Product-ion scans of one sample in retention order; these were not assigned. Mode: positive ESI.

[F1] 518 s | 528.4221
- vs, 50-100%: 167.1047, 209.1172, 227.1263, 493.3879, 511.3983
- s, 15-50%: 191.1041, 228.1270, 494.3921, 495.3905, 512.4052, 528.4197
- m, 4-15%: 111.0807, 131.0846, 136.0892, 145.1065, 149.0946, 162.1129, 210.1248, 365.1306, 513.4080, 526.4243, 526.5275

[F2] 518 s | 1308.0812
- vs, 50-100%: 451.3535, 879.7175
- s, 15-50%: 452.3574, 469.3624, 880.7164
- m, 4-15%: 470.3662, 881.7222
- w, 0-4%: 309.2742, 430.3807, 452.2603, 453.3581, 471.3660, 671.5445, 681.4781, 882.7332

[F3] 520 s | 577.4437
- vs, 50-100%: 577.4484
- s, 15-50%: 115.1097, 173.1570, 227.1957, 261.1119, 337.1042, 568.9287, 569.4308
- m, 4-15%: 101.0939, 117.0826, 119.0853, 210.1462, 234.2246, 295.2057, 319.1960, 365.1354, 559.4850, 570.4382, 571.9138, 574.3831, 575.3961, 575.4111

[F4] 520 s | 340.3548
- vs, 50-100%: 340.3558
- m, 4-15%: 105.0310, 163.0736
- w, 0-4%: 107.0849, 164.0780, 275.2683, 337.1065, 338.1040

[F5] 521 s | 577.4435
- vs, 50-100%: 577.4462
- s, 15-50%: 173.1510, 568.9329, 569.4393
- m, 4-15%: 107.0789, 117.0900, 175.1273, 214.1917, 231.1905, 233.1755, 261.1034, 337.9498, 365.1335, 405.3135, 503.3602, 557.4468, 560.4814, 560.5118, 569.9386, 571.4084, 571.9282, 575.4232

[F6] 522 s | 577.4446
- vs, 50-100%: 568.9334, 577.4474
- s, 15-50%: 173.1508, 569.4368, 571.4172
- m, 4-15%: 97.0631, 115.1116, 117.0889, 231.1945, 269.7157, 270.2164, 291.2214, 328.7774, 337.1100, 356.7788, 365.1328, 569.9335, 571.9050, 574.4100, 575.3959, 575.4314
- w, 0-4%: 189.1695

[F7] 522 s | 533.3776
- vs, 50-100%: 533.3802
- m, 4-15%: 193.1241, 495.3986
- w, 0-4%: 109.0672, 109.0963, 115.0714, 159.0018, 167.1098, 235.1689, 256.2243, 284.2898, 290.1327, 296.2979, 315.2285, 323.2993, 340.3557, 462.2380, 494.3788, 498.4409, 498.5741, 501.3392, 510.3177

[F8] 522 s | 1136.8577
- vs, 50-100%: 1136.8591
- m, 4-15%: 115.1076, 116.1124, 173.1547, 533.3757, 1119.8132
- w, 0-4%: 101.0980, 117.0698, 127.0351, 193.0853, 261.1472, 274.1515, 295.8463, 315.1226, 413.3899, 421.3670, 440.8499, 528.4134, 608.4423, 619.4472, 691.4587, 1121.0863

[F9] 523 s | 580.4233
- vs, 50-100%: 577.4476, 577.9473, 580.4283
- s, 15-50%: 173.1512, 568.9326, 569.4329, 571.4124, 571.9105, 572.4100, 578.4484
- m, 4-15%: 117.0899, 161.1372, 175.1288, 231.1967, 233.1756, 267.1535, 313.1972, 371.2434, 545.3539, 547.4039, 569.9320, 570.4429

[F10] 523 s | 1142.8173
- vs, 50-100%: 1142.8198
- s, 15-50%: 1137.8625, 1138.8622, 1139.8907
- m, 4-15%: 119.0810, 174.1583, 213.1630, 309.2778, 413.3855, 457.0461, 466.4104, 475.3233, 547.3935, 577.2791, 605.3953, 643.4360, 809.5970, 1123.8632, 1139.7095, 1139.8149, 1140.8019, 1140.8645

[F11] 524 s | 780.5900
- vs, 50-100%: 173.1493, 780.5944
- s, 15-50%: 117.0903, 139.0738, 323.2486, 365.1297, 777.5422, 777.5841
- m, 4-15%: 115.1118, 175.1343, 201.1260, 278.2215, 283.2594, 307.1833, 311.2131, 313.2670, 337.1012, 387.2735, 411.3179, 445.2991, 778.5444, 778.6725

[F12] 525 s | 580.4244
- vs, 50-100%: 577.4442, 577.9446, 580.4262
- s, 15-50%: 173.1524, 231.1968, 568.9283, 569.4375, 569.9374, 571.4092, 578.4452
- m, 4-15%: 115.1121, 185.1349, 195.1403, 233.1677, 241.1995, 269.7198, 277.2137, 295.2238, 298.7425, 301.2093, 571.9139, 572.4125

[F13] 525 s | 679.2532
- vs, 50-100%: 283.2621, 365.1334
- s, 15-50%: 284.2618, 337.1034, 338.1091, 366.1328, 676.6113, 677.6105
- m, 4-15%: 137.0951, 147.1139, 213.2354, 267.1603, 270.2314, 271.2357, 285.2636, 321.2479, 648.4529, 662.0408, 664.4883, 676.4846, 677.4729, 677.4916

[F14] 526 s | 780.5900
- vs, 50-100%: 780.5915
- s, 15-50%: 365.1328, 777.5175, 777.5764, 778.4977, 778.5682, 778.6231
- m, 4-15%: 117.0889, 127.0777, 173.1524, 231.1934, 255.2295, 283.2646, 284.2588, 337.1030, 366.1411, 369.2529, 386.2344, 411.3632, 772.0870, 778.4451, 778.6675

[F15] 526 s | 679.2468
- vs, 50-100%: 283.2638, 337.1060, 365.1342
- s, 15-50%: 366.1398, 676.6000, 677.4584, 677.4944, 677.6125
- m, 4-15%: 119.0832, 153.1208, 217.1984, 227.2189, 284.2667, 327.0704, 338.1064, 339.1072, 361.2245, 363.2456, 367.1315, 425.3432, 663.4456, 676.4752

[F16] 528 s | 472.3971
- vs, 50-100%: 125.0581, 143.0701, 455.3730
- s, 15-50%: 144.0720, 295.3006, 437.3608, 438.3653, 456.3729
- m, 4-15%: 93.0701, 121.1008, 126.0594, 149.0254, 163.0815, 189.0540, 219.0994, 227.2040, 277.1546, 277.2831, 296.3013, 315.1826, 439.3654, 472.4039

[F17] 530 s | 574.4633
- vs, 50-100%: 125.0968, 227.1221, 227.1967, 317.1703, 337.1024, 369.3375, 539.4223
- s, 15-50%: 173.1490, 195.1336, 242.2117, 250.1912, 253.1408, 280.2018, 281.2460, 283.0812, 319.1885, 365.1336, 366.1365, 370.3397, 537.4100, 540.4270, 557.5032

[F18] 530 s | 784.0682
- vs, 50-100%: 780.5990, 781.0959, 781.5944, 784.0740
- s, 15-50%: 115.1105, 173.1524, 260.2351, 261.2200, 365.1329, 750.5826, 751.5764, 768.5981, 782.0953
- m, 4-15%: 233.1745, 262.2226, 311.1869, 337.1032, 471.3088, 570.5180, 589.5406, 769.5975, 773.0875

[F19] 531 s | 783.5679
- vs, 50-100%: 780.5895, 781.0952, 783.5703
- s, 15-50%: 365.1354, 781.5940
- m, 4-15%: 115.1122, 116.1165, 173.1530, 174.1532, 243.2056, 261.2184, 278.2425, 337.1095, 371.2477, 424.3780, 588.5328, 750.5790, 768.5999, 772.0662, 773.0810, 780.4590, 781.5397

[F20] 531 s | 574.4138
- vs, 50-100%: 317.1688, 574.4150
- s, 15-50%: 318.1745, 319.1930, 337.1064, 338.1033, 365.1289, 519.4343
- m, 4-15%: 123.1173, 171.1170, 207.0994, 215.1821, 225.1137, 261.0982, 279.7393, 282.1153, 295.2216, 459.3827, 521.4188, 537.4125, 539.4196, 559.4480

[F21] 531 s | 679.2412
- vs, 50-100%: 337.1021, 365.1339, 663.4543
- s, 15-50%: 283.2627, 327.0782, 366.1331, 383.1419, 439.2022, 495.2606, 664.4556, 676.6032, 677.4585
- m, 4-15%: 284.2687, 328.0838, 338.1032, 361.2310, 384.1453, 440.2098, 441.1955, 607.3958, 676.4850, 677.6036

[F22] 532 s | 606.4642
- vs, 50-100%: 606.4661
- s, 15-50%: 173.1536, 233.1693, 261.1085, 365.1355, 366.1323, 423.3620, 597.9493, 598.4579, 603.4368
- m, 4-15%: 115.1121, 123.1160, 227.1686, 261.1738, 267.1647, 327.7609, 524.4332, 568.5034, 573.4281, 603.9599, 604.4233, 604.4725

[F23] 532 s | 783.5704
- vs, 50-100%: 780.5916, 781.0960, 781.5959, 783.5725
- s, 15-50%: 173.1523, 175.1334, 337.1019, 365.1363
- m, 4-15%: 115.1113, 117.0904, 157.1286, 231.1906, 233.1692, 277.2188, 291.2066, 345.2248, 366.1346, 471.3438, 712.5270, 749.5468, 780.4915, 781.8917

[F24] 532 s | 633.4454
- vs, 50-100%: 633.4409
- s, 15-50%: 283.2609
- m, 4-15%: 105.0659, 119.0820, 135.1189, 151.0721, 157.1069, 171.1045, 175.1295, 177.1295, 186.1208, 189.1300, 205.1924, 247.2029, 284.2661, 285.2257, 330.3178, 425.3766, 443.4157, 595.4406, 596.4417, 631.4482

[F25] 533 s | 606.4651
- vs, 50-100%: 606.4646
- m, 4-15%: 115.1091, 117.0896, 173.1521, 185.1347, 269.7160, 298.7353, 365.1371, 597.9517, 598.4531, 598.9544, 599.4896, 603.4351, 604.4540
- w, 0-4%: 231.1938, 232.2021, 233.1702, 313.2704, 405.3118, 429.2761, 529.3950, 599.9459

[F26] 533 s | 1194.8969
- vs, 50-100%: 1194.9021
- s, 15-50%: 531.3989
- m, 4-15%: 117.0888, 134.0855, 215.1031, 275.1623, 281.2446, 284.2493, 292.2523, 309.1611, 317.1685, 409.3444, 533.3750, 535.3944, 537.4121, 587.4037, 615.4066, 617.4705, 621.3753, 631.3383, 639.4669, 1191.7767

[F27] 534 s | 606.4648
- vs, 50-100%: 606.4662
- s, 15-50%: 597.9532, 598.4529
- m, 4-15%: 115.1103, 117.0884, 173.1533, 231.1954, 233.1656, 298.7346, 365.1355, 598.9525, 600.4299, 600.9350
- w, 0-4%: 243.1738, 269.7184, 279.1984, 301.2179, 330.2397, 366.1404, 599.4545, 601.4290, 603.4523

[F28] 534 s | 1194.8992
- vs, 50-100%: 1194.9000
- s, 15-50%: 531.3967
- m, 4-15%: 117.0867, 187.1175, 195.1430, 231.1884, 233.1575, 263.1180, 275.1588, 311.2938, 317.1779, 533.4025, 535.4019, 536.3888, 538.5773, 539.2621, 553.3325, 591.4625, 601.4191, 617.4755, 685.4379, 1192.8016

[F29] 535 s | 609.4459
- vs, 50-100%: 606.4648, 606.9686, 609.4463
- s, 15-50%: 173.1522, 597.9506, 598.4514, 607.4677
- m, 4-15%: 115.1099, 117.0890, 174.1442, 231.1940, 233.1746, 243.1748, 269.7153, 293.1727, 295.2245, 327.7562, 577.4789, 598.9515, 599.9535, 600.4352, 600.9313

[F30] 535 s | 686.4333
- vs, 50-100%: 686.4395
- s, 15-50%: 115.0371, 157.1223, 162.1026, 187.1421, 188.0734, 189.0918, 219.0592, 281.2342, 286.2744, 293.1845, 295.2298, 309.2711, 321.2479, 361.2390, 369.3324, 376.2380, 427.2379, 444.2829, 665.4595, 666.4665, 671.5022

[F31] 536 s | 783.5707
- vs, 50-100%: 780.5954, 781.0925, 781.5972, 783.5708
- s, 15-50%: 115.1111, 173.1505, 233.1742, 365.1327
- m, 4-15%: 117.0900, 227.1275, 227.1945, 231.1964, 271.7041, 317.1706, 328.2580, 338.1068, 357.1896, 366.1462, 481.3276, 547.3843, 772.0720, 781.5067

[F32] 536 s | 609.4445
- vs, 50-100%: 606.4681, 606.9688, 609.4478
- s, 15-50%: 173.1531, 598.4554, 607.4702
- m, 4-15%: 115.1110, 175.1313, 231.1947, 233.1752, 243.1706, 251.1822, 269.7177, 289.2386, 298.7354, 371.2402, 591.4261, 597.9531, 598.9577, 600.4327, 600.9354
- w, 0-4%: 327.7655

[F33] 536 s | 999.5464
- vs, 50-100%: 337.1037
- s, 15-50%: 338.1072, 685.4344
- m, 4-15%: 311.2174, 335.1794, 337.1618, 339.1062, 661.4707, 663.4617, 686.4391, 997.7234
- w, 0-4%: 122.1093, 185.0812, 267.1685, 289.1076, 309.2004, 518.3870, 688.4457, 713.4631, 864.4819, 996.6251, 997.6421

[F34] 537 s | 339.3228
- vs, 50-100%: 337.1043
- m, 4-15%: 143.1099, 149.1370, 163.0738, 211.1362, 264.1808, 303.3067, 336.0415, 336.9880, 337.1860
- w, 0-4%: 337.3394

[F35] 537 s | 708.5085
- vs, 50-100%: 365.1355
- s, 15-50%: 366.1367, 383.1390, 439.2040, 495.2663, 663.4527, 708.5042
- m, 4-15%: 124.0502, 200.1409, 261.7049, 283.2555, 307.1030, 327.0785, 365.1742, 367.1449, 422.2737, 496.2643, 607.3875, 664.4547, 694.5236, 705.5012, 706.4953

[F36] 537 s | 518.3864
- vs, 50-100%: 233.1115, 518.3881
- s, 15-50%: 177.0909, 234.1210, 235.1204, 477.3054, 477.3354
- m, 4-15%: 146.0720, 195.1408, 197.1411, 203.1391, 227.2041, 251.1254, 269.2493, 321.2755, 337.2054, 365.1235, 377.1922, 378.2087, 515.3665, 516.2142, 516.2715

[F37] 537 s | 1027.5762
- vs, 50-100%: 365.1352
- s, 15-50%: 366.1362
- m, 4-15%: 496.2634, 685.4328, 686.4413, 687.4334, 1027.5842
- w, 0-4%: 309.2739, 363.2113, 367.1486, 368.4208, 495.2608, 663.4468, 665.4579, 1024.8424, 1025.7859

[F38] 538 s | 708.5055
- vs, 50-100%: 365.1344
- s, 15-50%: 366.1374, 383.1398, 439.1989, 663.4484, 708.5096
- m, 4-15%: 121.0993, 159.1046, 184.1062, 228.1220, 307.1146, 327.0795, 384.1402, 402.2491, 495.2548, 496.2621, 607.3864, 664.4598, 704.5033, 705.5158, 705.6177, 706.5651

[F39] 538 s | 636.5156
- vs, 50-100%: 395.3639, 413.3753
- s, 15-50%: 159.1166, 396.3703, 414.3804, 583.4744, 584.4738, 633.4359
- m, 4-15%: 119.0857, 141.1151, 157.0973, 167.1068, 171.0998, 243.1752, 283.2612, 293.1774, 295.1939, 353.3192, 431.3847, 602.4912, 634.4398, 636.5187

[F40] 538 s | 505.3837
- vs, 50-100%: 505.3841
- m, 4-15%: 95.0522, 109.0673, 133.0840, 154.0867, 171.1094, 200.1127, 203.1361, 267.1523, 315.0062, 322.2814, 443.8020, 467.4031, 467.8202, 469.3523, 503.3262, 503.4077

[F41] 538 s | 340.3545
- vs, 50-100%: 340.3556
- s, 15-50%: 163.0733, 338.1074
- m, 4-15%: 105.0307, 129.9853, 141.1190, 142.9720, 213.0993, 270.2809, 324.1901, 337.1065

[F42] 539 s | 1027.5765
- vs, 50-100%: 365.1352
- s, 15-50%: 366.1374
- m, 4-15%: 367.1444, 664.4508, 685.4344, 686.4442
- w, 0-4%: 95.0915, 111.0822, 215.1416, 315.1932, 367.1994, 495.2680, 496.2668, 497.2780, 505.3810, 666.4631, 681.4887, 688.4299, 1024.7411, 1024.7933, 1025.7880, 1027.5769

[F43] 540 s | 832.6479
- vs, 50-100%: 652.5877, 653.5938
- s, 15-50%: 125.0945, 260.2407, 337.1084, 517.3907, 634.5775, 635.5798, 815.6268, 829.1317, 829.6153, 830.6132, 830.6578
- m, 4-15%: 233.1172, 277.2260, 309.2758, 467.2897, 513.3859, 519.3992, 521.3408, 654.5865, 828.6272

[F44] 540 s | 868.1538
- vs, 50-100%: 868.1572
- s, 15-50%: 173.1528, 255.2287, 708.6509, 865.6410, 865.6888, 866.6096
- m, 4-15%: 115.1098, 117.0895, 128.0906, 140.0795, 159.1324, 175.1332, 231.1950, 293.1773, 302.2379, 309.2800, 521.3811, 690.6412, 864.6305, 864.6878, 866.5681

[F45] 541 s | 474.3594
- vs, 50-100%: 474.3627
- s, 15-50%: 153.0027, 175.0144, 337.1490, 462.2766, 471.3306
- m, 4-15%: 171.1406, 189.0839, 191.1027, 209.2280, 217.1936, 277.1310, 316.1646, 337.1036

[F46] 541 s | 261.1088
- vs, 50-100%: 261.1079
- s, 15-50%: 207.1354
- m, 4-15%: 109.1026, 114.0988, 127.1136, 139.1070, 141.0860, 149.0996, 225.1468, 227.1649, 228.1639, 259.1075, 259.1397

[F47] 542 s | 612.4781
- vs, 50-100%: 577.4426, 578.4492, 612.4819
- s, 15-50%: 111.0821, 123.0798, 149.0952, 195.1022, 267.1562, 293.1719, 311.1852, 579.4532, 593.4659, 595.4573, 596.4708
- m, 4-15%: 137.0941, 163.0728, 263.2054, 277.2113, 291.1609, 294.1751, 313.2738, 451.3764

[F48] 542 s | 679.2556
- vs, 50-100%: 337.1028, 365.1337
- s, 15-50%: 283.2619, 366.1370, 495.2649, 551.3267, 663.4517, 676.6125
- m, 4-15%: 284.2646, 285.2642, 338.1074, 367.1476, 496.2668, 552.3300, 607.3864, 608.3895, 664.4574, 675.4894, 676.4696, 676.5233, 677.4799, 677.6095

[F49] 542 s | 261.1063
- vs, 50-100%: 261.1087
- m, 4-15%: 135.1144, 169.1177, 209.1501, 225.1430, 227.1718, 259.0910

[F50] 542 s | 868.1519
- vs, 50-100%: 868.1616
- s, 15-50%: 117.0909, 173.1511, 231.1938, 255.2285, 309.2785, 311.2124, 337.1090, 365.1316, 692.6714, 859.1339, 864.6642, 865.6235, 866.5993
- m, 4-15%: 175.1357, 267.1584, 284.2632, 293.2052, 297.2788, 411.3586, 854.3743, 865.5729

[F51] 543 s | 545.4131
- vs, 50-100%: 545.4146
- m, 4-15%: 119.0854, 140.0818, 142.0701, 153.0692, 164.1139, 172.1121, 181.0864, 185.1109, 201.1321, 255.2292, 256.2626, 258.2172, 261.1414, 265.0798, 327.2580, 341.2624, 365.1384, 491.3954, 509.3572, 509.4217, 514.4672

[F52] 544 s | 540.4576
- vs, 50-100%: 151.0753, 221.1519, 239.1622
- s, 15-50%: 109.0655, 121.1008, 145.1014, 163.1102, 181.1207, 222.1568
- m, 4-15%: 98.9862, 107.0852, 129.0735, 140.1030, 152.0795, 155.1074, 177.1125, 185.1315, 221.1258, 240.1673, 523.3827, 538.4236, 538.5868

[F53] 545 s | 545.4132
- vs, 50-100%: 545.4151
- s, 15-50%: 261.1428
- m, 4-15%: 105.0682, 106.0650, 110.0723, 126.1001, 145.1026, 151.0636, 167.1200, 185.1080, 199.1294, 221.1521, 237.1486, 251.1860, 275.8163, 279.1745, 305.2832, 389.2995, 411.3689, 439.3741, 494.4185, 543.3787

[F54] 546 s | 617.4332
- vs, 50-100%: 617.4349
- s, 15-50%: 615.4257
- m, 4-15%: 117.0893, 121.0993, 133.1022, 134.1042, 141.1142, 215.0656, 227.1268, 231.1948, 257.2244, 281.2512, 296.2019, 311.2837, 333.1593, 335.2726, 336.2672, 378.2116, 398.2629, 427.3676, 512.3630, 581.4185

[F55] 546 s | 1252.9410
- vs, 50-100%: 1252.9478
- m, 4-15%: 91.0574, 115.1112, 117.0867, 157.1168, 173.0650, 173.1497, 309.2766, 325.2068, 353.2275, 391.1840, 404.3039, 498.2978, 565.3223, 577.3881, 598.5799, 632.5729, 692.4351, 711.4606, 908.8830, 1087.1616, 1250.9358

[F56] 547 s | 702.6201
- vs, 50-100%: 309.2783, 702.6169
- s, 15-50%: 284.2695, 310.2812, 353.2985, 365.1331, 699.5099, 700.5392, 700.5982
- m, 4-15%: 105.0334, 125.0995, 134.1016, 136.1214, 163.0725, 164.0807, 190.1320, 232.2021, 409.2520, 416.2071, 446.2545, 599.4850, 699.5544

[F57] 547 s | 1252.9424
- vs, 50-100%: 115.0645, 117.0421, 199.0467, 231.0974, 233.0825, 311.1343, 391.0867, 408.2085, 605.1966, 645.0294, 941.3078, 1249.4813, 1250.4109, 1251.3134
- s, 15-50%: 171.0250, 174.0852, 230.1060, 232.9824, 324.0777, 479.0620, 677.2260, 1251.3716

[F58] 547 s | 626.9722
- vs, 50-100%: 173.0842, 231.1008, 411.1953, 624.5418
- s, 15-50%: 115.0667, 191.0289, 203.0927, 233.0797, 243.0744, 272.0860, 279.0856, 289.1219, 345.0772, 345.1143, 369.1100, 412.1955, 595.2293, 623.2094, 624.2601, 624.8782, 625.2076, 625.2546

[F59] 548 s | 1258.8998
- vs, 50-100%: 1257.3923
- s, 15-50%: 1254.4418, 1255.4487
- m, 4-15%: 115.0678, 119.0364, 134.0504, 203.1027, 237.0382, 247.2917, 259.1012, 284.0253, 295.1501, 313.1396, 317.0455, 441.1110, 602.2642, 620.2178, 763.2333, 867.2224, 1253.4443, 1255.2766, 1256.4110

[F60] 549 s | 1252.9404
- vs, 50-100%: 115.0651, 123.0308, 173.0852, 219.0089, 221.0256, 296.1523, 310.1559, 341.0673, 347.0031, 397.2281, 633.2169, 681.2581, 716.2229, 763.2481, 1017.2714, 1251.4235
- s, 15-50%: 131.0301, 283.1557, 301.0951, 417.0480, 447.1317, 502.1630

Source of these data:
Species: Homo sapiens
Instrument: maXis
Preparation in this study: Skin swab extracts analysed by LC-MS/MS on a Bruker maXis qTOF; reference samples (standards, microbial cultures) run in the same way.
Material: skin swab
Data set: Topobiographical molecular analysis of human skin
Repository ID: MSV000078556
